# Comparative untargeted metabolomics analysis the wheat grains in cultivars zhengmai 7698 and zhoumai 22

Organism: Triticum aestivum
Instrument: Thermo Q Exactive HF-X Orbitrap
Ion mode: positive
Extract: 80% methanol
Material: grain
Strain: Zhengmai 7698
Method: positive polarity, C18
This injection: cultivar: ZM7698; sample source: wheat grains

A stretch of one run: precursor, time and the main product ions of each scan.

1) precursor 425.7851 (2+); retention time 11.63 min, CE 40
MZ = [67.0549,69.0706,71.0738,81.0705,83.0861,84.9601,86.0970,88.9532,95.0860,97.1017,109.1015,125.0000,158.9282,163.0157,184.0735,214.9175,232.9286,269.1903,287.2013,300.9499,319.1945,320.1980,321.2101,337.2050,338.2077,339.2203,349.2410,351.2197,367.2532,380.2820,398.2921,443.1619,502.3287,504.3438,532.3763,533.3797];
I = [7,35,8,14,77,11,59,11,12,12,8,19,10,21,10,9,20,8,7,7,100,14,8,71,14,12,17,11,15,13,35,8,15,7,75,20];

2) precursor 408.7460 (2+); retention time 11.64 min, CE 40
MZ = [71.0732,84.9602,86.0970,124.9998,158.9278,163.0156,176.9385,184.0734,186.9228,204.9335,214.1613,214.9176,222.9442,232.9282,246.9438,250.9388,264.9550,317.1788,318.1822,319.1945,335.1887,337.2063,344.8755,362.2385,362.8857,374.2732,376.2891,376.9023,377.2925,380.8965,392.2823,394.2992,394.9107,395.3021,500.3132,501.3178];
I = [1,22,8,2,37,3,7,1,28,13,6,57,2,100,7,30,3,24,3,4,3,2,13,1,51,2,10,5,3,27,4,23,3,5,11,3];

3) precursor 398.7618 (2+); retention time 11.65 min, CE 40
MZ = [56.9655,57.0707,67.0548,71.0736,71.0863,71.9525,81.0703,86.0969,87.1002,95.0856,97.9678,98.9844,109.1011,110.9755,125.0000,162.9473,163.0155,180.9578,181.0260,184.0737,214.0287,270.6415,295.1947,313.2045,319.1944,320.1979,321.2102,331.2162,337.2049,338.2083,339.2210,351.2215,419.2561,478.3290,479.3322,502.3312];
I = [13,3,2,5,2,2,2,42,2,2,2,2,2,3,14,2,17,3,3,5,6,2,4,10,100,18,8,2,54,10,7,3,5,75,16,4];

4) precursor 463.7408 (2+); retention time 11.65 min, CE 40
MZ = [67.0550,71.0736,81.0704,86.0970,95.0861,109.1013,125.0000,158.9281,163.0155,184.0737,236.9150,254.9250,292.9045,295.1948,300.9652,309.6234,310.9153,313.2046,319.1946,328.9257,337.2047,351.9788,369.9882,425.1522,426.1548,440.7382,441.2399,443.1629,444.1663,449.1517,463.7408,478.3282,502.3291,503.3325,575.5034,576.5051];
I = [15,12,21,74,19,9,22,10,23,9,20,10,24,10,8,23,54,20,15,20,9,19,28,71,10,35,14,78,9,20,100,17,75,19,28,9];

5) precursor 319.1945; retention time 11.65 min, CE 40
MZ = [56.9649,70.9804,71.9525,72.9604,84.9602,97.9678,105.0005,110.9756,114.9175,115.9773,119.0159,124.9902,128.9861,132.9286,137.0273,143.0007,146.9959,151.0424,158.9274,159.0646,160.9235,171.0325,178.9344,185.0482,188.9185,200.0923,203.0590,206.9292,220.8834,220.9453,224.9393,232.9279,239.0955,260.1132,300.9723,319.1942];
I = [21,1,5,1,5,4,1,8,1,1,1,1,5,3,1,1,1,1,1,1,6,2,3,1,4,2,1,10,1,1,6,1,3,2,2,100];

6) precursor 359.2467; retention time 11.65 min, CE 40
MZ = [56.9655,57.0705,60.9585,70.9810,71.0861,71.9524,84.9601,85.1012,95.0855,98.9762,158.9277,214.9184,232.9277,246.9442,250.9386,264.9548,295.1947,296.1981,299.1898,300.9436,300.9837,313.2047,314.2084,327.2215,331.2151,332.2188,336.2198,341.3051,344.9775,345.2321,345.9787];
I = [16,3,1,1,1,3,6,1,2,1,3,2,4,3,2,2,22,2,1,2,2,100,11,7,33,4,2,2,3,6,1];

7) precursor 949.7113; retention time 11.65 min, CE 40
MZ = [67.0547,69.0705,79.0543,81.0702,91.0543,93.0701,95.0860,105.0706,107.0858,109.1017,136.0828,180.0112,335.2192,351.2153,669.4721,837.2213,861.6083,931.7092,949.7075];
I = [5,2,1,5,1,2,3,1,2,1,1,1,2,2,2,1,2,2,100];

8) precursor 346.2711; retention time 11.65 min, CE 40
MZ = [56.9654,84.9602,85.9636,95.0853,102.9705,130.9328,158.9278,159.9314,160.9220,176.9385,186.9228,187.9268,188.9188,204.9332,205.9371,206.9311,214.9170,215.9220,218.9497,222.9452,224.9392,232.9281,233.9314,234.9272,246.9441,250.9382,251.9426,252.9393,300.1931,300.9623,301.9109,308.8991,318.9210,322.8702,332.9301,346.2718];
I = [4,32,3,2,3,2,36,5,5,10,14,2,3,13,2,5,8,3,2,4,2,36,17,8,3,18,9,4,3,2,3,3,3,2,4,100];

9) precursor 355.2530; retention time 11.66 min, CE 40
MZ = [56.9655,60.9583,71.9525,72.9602,73.0474,84.9604,90.9773,91.0579,110.9751,158.9283,164.9167,192.9116,206.9296,210.9233,224.9385,228.9332,232.9283,250.9386,266.9980,268.9785,285.0093,286.0118,300.9753,322.8701,323.1872,323.2263,324.1901,324.2290,340.8804,340.9249,341.2007,341.2366,342.1994,342.2405];
I = [22,3,5,1,14,7,1,12,1,3,2,2,2,3,1,2,2,1,1,5,11,1,4,1,10,25,1,2,3,1,6,100,2,10];

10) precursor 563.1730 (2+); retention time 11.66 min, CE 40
MZ = [81.0703,84.9602,86.0969,158.9279,186.9223,188.9189,204.9334,206.9296,213.4063,213.4471,214.9173,232.9280,238.8944,250.9396,256.9046,300.9662,313.2048,319.1945,323.0359,337.2052,362.8859,400.9452,425.1513,443.1605,449.1508,468.1501,474.8342,477.1535,489.1548,492.8446,512.1563,512.6593,517.1711,540.1702,549.1758,563.1740];
I = [12,38,10,26,15,13,11,10,18,23,41,61,14,21,11,10,14,45,13,33,17,17,11,10,13,12,15,10,13,12,21,11,17,27,15,100];

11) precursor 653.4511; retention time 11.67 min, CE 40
MZ = [56.9653,81.0703,84.9606,132.9033,158.9277,214.9168,232.9280,250.9407,300.9717,317.1762,319.1939,337.2049,594.5540];
I = [15,15,14,12,21,34,43,13,100,84,40,36,15];

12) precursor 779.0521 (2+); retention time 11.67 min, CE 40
MZ = [118.9212,125.0000,136.9312,146.9819,154.9417,162.9467,163.0156,172.9527,180.9572,184.0735,185.0773,192.9577,198.9687,210.9681,228.9785,300.9677,319.1945,320.1986,337.2042,399.1612,442.2019,455.1867,456.1910,473.1974,474.2011,478.3290,479.3340,502.3291,504.3437,577.5184,650.4302,650.9329,719.4635,779.0529,1054.7745,1078.7697];
I = [5,22,31,7,22,5,10,6,8,100,5,11,4,20,5,4,16,3,10,4,5,22,5,53,12,16,5,8,10,3,8,6,6,18,4,4];

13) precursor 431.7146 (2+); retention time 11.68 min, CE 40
MZ = [67.0557,69.0713,81.0704,84.9603,136.9312,154.9417,172.9526,192.8888,192.9574,210.8999,210.9680,216.4167,228.9786,238.8947,258.5904,306.2787,319.1946,320.1972,332.2263,337.2051,348.2199,350.2364,362.2369,408.2051,408.7117,409.2134,409.7176,417.7176,422.7094,423.2107,424.1921,431.7144,442.2036,455.1871,473.1269,473.1972];
I = [3,3,3,11,16,12,5,6,4,4,8,4,4,3,3,7,21,3,4,12,3,10,15,3,100,41,18,6,14,5,14,43,7,6,5,13];

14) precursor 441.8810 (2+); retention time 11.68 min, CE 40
MZ = [84.9602,124.9996,136.9311,158.9279,176.9383,186.9229,204.9334,214.9176,215.6008,222.9441,226.6035,232.9012,232.9283,233.9314,246.9430,250.9388,255.9442,264.9539,295.1964,300.9606,313.2051,339.2188,344.8765,362.8367,362.8859,363.8867,376.9006,380.8973,394.9124,396.7339,419.7352,427.1832,474.8330,492.8430,506.8605,604.7889];
I = [25,2,2,36,10,25,15,47,10,4,2,2,100,4,8,41,2,3,2,3,2,2,5,2,26,2,3,17,2,6,3,5,18,11,2,2];

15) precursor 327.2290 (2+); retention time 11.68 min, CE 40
MZ = [55.0550,56.9655,67.0548,69.0705,79.0547,81.0704,84.9601,93.0702,95.0859,107.0859,109.1014,121.1011,131.0015,149.0119,158.9276,196.1115,196.6129,197.1192,214.7705,214.7974,214.9176,232.9281,250.9387,295.1941,313.2045,314.2077,317.1785,318.1815,319.1942,320.1955,331.2149,332.2190,335.1896,337.2044,337.2728,345.2321];
I = [4,21,11,4,5,11,7,6,8,3,3,4,8,10,6,14,3,11,3,3,5,13,5,22,100,10,29,6,18,3,29,3,4,11,4,3];

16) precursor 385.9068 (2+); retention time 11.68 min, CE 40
MZ = [56.9656,57.0708,69.0342,71.0863,84.9603,85.0291,86.0968,97.0289,98.9758,158.9282,186.9240,188.9188,204.9337,206.9284,214.7467,214.7845,214.9176,221.6102,221.6307,232.9277,241.1113,250.9393,295.1961,300.9806,313.2047,319.1940,321.2102,322.2147,331.2159,339.2206,340.2243,353.2004,354.2027,369.7705,371.2129,478.3313];
I = [29,26,11,11,37,21,20,22,10,39,22,10,12,12,18,29,29,12,11,59,15,22,9,11,33,19,83,24,14,100,34,19,10,22,13,27];

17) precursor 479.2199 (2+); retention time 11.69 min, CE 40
MZ = [67.0542,71.0729,71.0854,81.0705,86.0970,87.1002,95.0860,109.0289,125.0001,136.9313,154.9420,163.0155,184.0730,192.8888,210.8998,214.9174,232.9286,236.9213,238.8944,298.9839,300.0844,309.0893,309.5907,313.2056,316.9956,319.1946,337.2049,366.8772,400.9467,420.2588,449.1305,456.2170,456.7187,457.2224,473.1299,575.5034];
I = [5,4,5,5,26,7,5,4,11,8,6,14,4,8,6,4,5,5,4,6,9,13,4,5,4,11,7,4,7,5,4,100,46,11,7,5];

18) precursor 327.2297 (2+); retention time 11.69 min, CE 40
MZ = [56.9640,56.9675,67.0525,67.0571,69.0728,79.0572,81.0668,81.0729,84.9627,93.0730,95.0886,121.1041,131.0047,149.0152,158.9311,196.1115,196.6135,197.1194,197.6211,214.9172,215.1755,232.9280,250.9382,295.1943,313.2046,314.2083,317.1787,318.1819,319.1941,320.1988,331.2151,335.1898,335.2567,337.2045,337.2725,345.2320];
I = [11,7,5,5,2,3,4,7,4,4,7,3,6,9,5,14,3,10,3,5,6,12,5,22,100,9,32,4,18,2,28,5,3,11,4,3];

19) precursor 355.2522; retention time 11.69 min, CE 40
MZ = [56.9656,60.9584,70.9811,71.9524,72.9604,73.0474,84.9603,90.9771,91.0578,92.9863,136.9215,158.9283,160.9243,164.9169,182.9281,188.9189,192.9125,206.9301,210.9218,228.9331,232.9293,250.9384,268.9785,285.0099,286.0106,300.9556,323.1869,323.2260,324.1909,324.2289,340.8799,340.9301,341.2364,342.2397,345.8833];
I = [22,2,1,5,1,12,8,2,13,1,2,3,1,2,1,1,2,2,4,2,3,1,7,11,2,6,9,29,1,1,3,2,100,9,1];

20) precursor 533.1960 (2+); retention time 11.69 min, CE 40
MZ = [81.0704,84.9602,86.0970,95.0860,158.9278,186.9228,192.8892,213.5699,214.9175,232.9281,238.8942,250.9379,256.9045,265.0475,274.0526,283.0562,286.0503,295.0567,319.1942,320.1976,337.2050,351.0658,380.8905,388.0843,455.1157,459.1765,468.1838,473.1263,487.1926,509.6932,510.1933,510.2681,510.6951,511.1969,519.1990,519.7014];
I = [6,10,5,5,4,5,5,8,6,11,6,4,6,5,10,5,5,4,32,5,20,6,4,6,4,11,5,12,12,6,100,7,36,4,22,10];

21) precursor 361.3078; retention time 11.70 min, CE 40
MZ = [56.9656,57.0706,58.9616,60.0196,84.9602,102.9705,140.9190,147.1165,158.9280,170.9969,176.9385,185.0137,186.9229,194.9493,203.0246,204.9336,214.9179,222.9444,232.9284,232.9553,233.9325,245.0711,246.9438,250.9386,251.9447,255.9446,264.9554,300.9758,315.2110,329.1280,331.1421,346.9093,348.2222,350.2358];
I = [4,4,2,2,47,2,2,3,60,2,18,2,20,2,3,19,20,5,100,3,3,6,9,49,2,4,5,3,4,5,7,5,3,2];

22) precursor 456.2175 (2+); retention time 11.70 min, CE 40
MZ = [67.0547,69.0706,81.0339,81.0702,84.9603,86.0968,95.0858,109.0285,136.9310,154.9416,158.9278,172.9527,192.8886,210.8985,232.9286,295.1931,297.0883,298.9823,300.0838,300.5859,300.9685,309.0886,309.5904,313.2047,316.0974,316.9938,319.1942,325.1025,337.2052,425.1517,427.1829,443.1629,449.1295,456.2168,473.1295,502.3291];
I = [5,5,5,5,7,5,4,8,16,16,6,9,7,5,7,7,5,7,18,4,8,26,5,20,10,7,21,5,12,23,8,25,8,100,10,8];

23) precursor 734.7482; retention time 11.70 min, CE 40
MZ = [56.9655,60.0814,71.0736,81.0699,84.9602,86.0968,124.9998,136.9309,154.9417,158.9277,172.9527,176.9380,184.0734,186.9226,204.9335,213.8066,213.8332,214.9174,232.9282,246.9441,250.9389,283.1945,300.9421,300.9826,336.2201,344.8757,354.2313,362.8843,377.7596,380.8948,455.1850,473.1926,474.8323,492.8432,604.7874,654.5156];
I = [7,3,3,3,9,20,16,5,4,19,3,4,100,17,8,15,16,34,56,5,21,6,4,5,6,5,8,11,3,6,6,11,19,8,8,4];

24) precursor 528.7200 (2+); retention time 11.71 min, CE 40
MZ = [81.0705,84.9603,86.0970,95.0860,125.0000,158.9279,163.0155,176.9386,180.9572,186.9229,198.9682,204.9337,214.6489,214.9177,232.9283,246.9433,250.9388,292.9050,310.9154,319.1949,328.9259,425.1520,440.8728,443.1624,463.7388,478.3281,481.9359,502.3293,506.1770,514.3307,528.7197,532.3393,575.5035,576.5072,842.5224,843.5195];
I = [15,39,33,13,9,45,11,12,12,25,9,14,12,40,100,9,42,12,29,8,10,12,7,11,7,10,72,13,8,14,36,11,48,15,25,9];

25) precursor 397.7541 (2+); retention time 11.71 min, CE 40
MZ = [56.9655,57.0706,67.0548,71.0736,71.0861,71.9525,81.0704,86.0968,95.0860,97.9679,98.9845,110.9756,124.9999,163.0154,180.9570,181.0259,184.0734,198.9679,270.6418,293.1786,295.1945,311.1892,313.2048,317.1786,319.1939,320.1954,331.2157,337.2045,351.2204,360.2209,366.2309,419.2549,476.3129,477.3163,478.3286,502.3289];
I = [11,3,2,6,2,2,2,36,3,1,2,3,12,14,2,3,5,2,2,2,2,3,8,2,100,2,2,54,7,3,2,4,7,2,64,5];

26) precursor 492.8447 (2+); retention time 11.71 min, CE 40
MZ = [69.0704,81.0703,84.9603,86.0968,95.0858,136.9315,154.9422,158.9279,176.9386,186.9228,204.9337,214.9176,218.9486,222.9447,232.9281,246.9442,250.9388,298.9838,300.9761,319.1938,320.1978,337.2059,338.2105,348.9058,350.2369,362.2377,362.8861,380.8958,400.9460,469.2199,469.7211,470.2212,470.7217,474.8320,478.8656,492.8425];
I = [7,12,23,9,12,8,11,47,10,57,33,41,11,7,81,7,32,7,11,22,10,13,10,12,7,9,27,18,7,100,28,52,17,12,7,7];

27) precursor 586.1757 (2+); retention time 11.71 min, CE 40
MZ = [84.9602,86.0970,95.0856,104.1069,158.9278,180.9578,186.9231,192.8891,198.9679,204.9330,210.8992,213.3228,213.3618,214.9175,220.8841,221.6211,232.9286,238.8946,250.9405,256.9048,306.2794,313.2047,319.1946,337.2032,362.8872,425.1496,443.1652,468.1458,474.1323,540.1647,549.1714,563.1718,563.6734,564.1784,575.4990,595.9175];
I = [33,30,12,17,37,13,20,16,10,13,12,26,30,39,12,11,74,30,30,30,32,19,34,18,10,14,11,11,11,16,13,100,33,10,12,24];

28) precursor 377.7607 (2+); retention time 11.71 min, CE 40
MZ = [55.0550,56.9656,57.0707,67.0548,69.0342,69.0704,81.0705,84.9603,85.0290,95.0861,97.0288,98.9757,109.9916,110.9755,140.0231,158.9280,158.9965,186.9225,214.9174,215.9218,219.0193,232.9285,233.9316,241.6440,250.6497,250.9388,283.1944,284.1982,295.1945,296.7346,300.9807,301.2061,336.2212,354.2319,377.7605,398.2733];
I = [1,8,2,1,2,1,2,2,3,2,5,8,2,1,2,3,6,2,3,2,1,3,2,2,2,1,8,1,2,1,1,1,5,3,100,2];

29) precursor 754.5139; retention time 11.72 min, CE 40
MZ = [56.9655,67.0549,98.9759,131.8325,136.9311,158.9288,172.9515,184.0747,216.9146,216.9413,232.9285,247.8779,250.9382,283.1949,300.9548,301.2064,336.2200,354.2311,396.2426,754.5227];
I = [15,2,5,2,3,3,2,3,10,7,7,3,2,9,5,3,11,18,24,100];

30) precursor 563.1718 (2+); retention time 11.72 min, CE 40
MZ = [81.0702,84.9603,158.9278,186.9231,214.6656,214.6924,214.9175,232.9281,238.8945,250.9388,256.9047,300.9685,311.0360,313.2047,314.0309,319.1944,323.0367,327.0384,337.2045,362.8862,380.8953,400.9453,416.0459,443.1627,449.1514,474.8342,477.1536,489.1564,492.8438,512.1548,517.1671,531.3383,540.1688,549.1740,563.1730,761.4182];
I = [10,39,25,23,25,13,40,70,13,24,13,11,10,13,11,51,14,13,29,18,15,19,12,14,15,15,11,15,14,24,21,11,31,14,100,13];

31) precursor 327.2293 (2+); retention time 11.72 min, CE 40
MZ = [55.0559,56.9629,56.9665,67.0559,69.0715,79.0559,81.0715,84.9613,93.0714,95.0859,107.0856,109.1013,121.1013,131.0016,149.0120,158.9277,196.1114,197.1193,214.9170,232.9283,250.9387,295.1942,313.2046,314.2085,317.1786,318.1822,319.1943,320.1983,327.2244,331.2152,332.2202,335.1891,335.2561,337.2046,337.2726,362.8854];
I = [4,4,20,11,4,5,11,8,7,10,3,4,4,9,10,6,14,11,5,13,6,22,100,11,36,6,20,3,31,30,3,5,4,13,5,3];

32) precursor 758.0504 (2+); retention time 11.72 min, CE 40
MZ = [125.0000,184.0734,214.1401];
I = [14,100,2];

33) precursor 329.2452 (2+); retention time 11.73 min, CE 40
MZ = [55.0550,56.9656,57.0707,67.0548,69.0705,79.0549,81.0706,83.0862,84.9602,93.0703,95.0859,97.1016,109.1014,121.1013,131.0019,149.0121,158.9279,186.9239,197.1198,197.6218,198.1276,214.8262,214.8527,214.9190,232.9281,250.9388,315.2136,319.1947,320.1986,321.2101,329.2429,337.2050,337.2753,338.2094,339.2200,393.2312];
I = [21,42,10,39,32,13,51,21,65,19,41,12,16,10,33,42,25,12,56,17,20,17,27,10,49,21,18,89,16,44,100,73,10,12,61,12];

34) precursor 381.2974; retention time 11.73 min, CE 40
MZ = [56.9656,84.9602,88.9532,102.9704,144.9102,158.9278,162.9206,176.9384,180.9314,186.9229,190.9156,204.9338,208.9264,214.9179,218.9107,222.9447,226.9378,232.9282,233.9332,236.9211,237.9258,246.9439,250.9383,254.9314,254.9605,259.9381,264.9548,268.9489,300.9579,324.8692,348.8708,349.2425,366.8787,367.1415,367.2509,381.2988];
I = [6,46,17,3,3,44,61,13,17,16,22,18,19,17,24,6,5,60,3,100,3,6,40,44,2,3,3,4,6,5,5,10,22,2,8,65];

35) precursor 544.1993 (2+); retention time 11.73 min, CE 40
MZ = [81.0704,84.9603,95.0859,158.9280,176.9389,186.9238,192.8894,204.9337,214.9171,215.5847,215.6108,232.9283,233.9335,250.9387,274.0510,282.9052,300.9700,313.2036,319.1947,337.2045,362.8844,474.8323,475.1870,498.1960,498.3502,498.6935,507.1984,507.6990,508.2053,512.3040,513.6924,514.1915,516.3572,529.7050,530.3044,531.3361];
I = [9,37,9,20,6,18,7,9,20,14,26,55,6,19,9,8,9,10,17,10,7,7,6,23,9,14,100,41,10,8,7,6,10,9,18,6];

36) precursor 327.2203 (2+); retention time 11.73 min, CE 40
MZ = [55.0558,56.9662,67.0557,69.0713,79.0548,81.0704,84.9602,93.0702,95.0859,107.0859,109.1014,121.1015,131.0015,149.0121,158.9277,196.1115,197.1193,213.4668,214.9176,232.9281,248.9006,250.9388,295.1941,313.2047,314.2083,317.1788,318.1820,319.1943,327.2244,331.2152,332.2180,335.1878,335.2591,337.2045,337.2726,345.2301];
I = [3,19,12,4,5,11,7,6,9,4,4,4,9,11,5,15,12,8,5,13,3,5,21,100,9,37,6,20,32,31,3,5,4,14,5,3];

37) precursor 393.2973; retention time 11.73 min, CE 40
MZ = [56.9656,57.0707,69.0342,81.0705,84.9602,85.0291,97.0289,98.9757,140.0231,140.9176,158.9278,158.9965,176.9385,186.9229,204.9335,214.9178,222.9442,232.9282,233.9325,246.9440,250.9388,255.9441,264.9551,283.1948,319.1931,336.2220,337.2032,346.9084,348.2574,354.2308,362.8849,366.2684,377.7605,378.2624,380.8972,393.2973];
I = [9,2,2,2,29,2,5,8,2,2,42,5,12,15,11,24,3,77,3,7,33,2,4,7,2,3,2,2,2,4,4,5,100,27,3,71];

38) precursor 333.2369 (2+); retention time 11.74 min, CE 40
MZ = [55.0549,56.9656,57.0707,67.0550,69.0706,71.0862,81.0706,83.0861,84.9602,85.1018,95.0861,131.0018,131.0542,140.0598,149.0126,158.9276,186.9232,187.0641,204.9329,205.0740,214.1228,214.1382,214.6247,223.1024,232.9276,241.1113,250.9386,259.1214,268.1872,295.1111,313.2046,317.2420,333.2372,335.1904,353.1999,371.2102];
I = [4,8,16,5,4,8,6,4,8,5,6,6,6,4,6,7,4,4,5,5,5,7,4,6,9,29,5,9,5,3,10,5,100,3,16,9];

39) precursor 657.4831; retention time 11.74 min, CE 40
MZ = [56.9656,84.9602,158.9282,214.9188,232.9285,248.1633,250.9397,300.9590,319.1949,321.2093,337.2049,339.2206,340.1815,371.3723,375.2185];
I = [40,30,54,28,100,21,29,94,61,48,73,63,22,22,37];

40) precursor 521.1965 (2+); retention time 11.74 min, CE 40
MZ = [81.0705,84.9603,95.0860,158.9277,192.8893,210.8994,213.9577,214.9177,232.9281,238.8943,256.9044,265.0462,274.0522,283.0574,286.0512,290.8572,295.0573,313.2047,319.1946,337.2046,351.0655,354.8730,362.8828,376.0837,380.8916,447.1765,449.1289,456.1826,473.1288,475.1907,484.1960,498.1931,498.6947,507.1986,507.7007,508.2035];
I = [5,7,5,4,4,3,8,3,7,4,4,5,7,5,4,4,4,6,18,10,4,5,4,4,4,4,6,6,6,5,4,34,14,100,40,7];
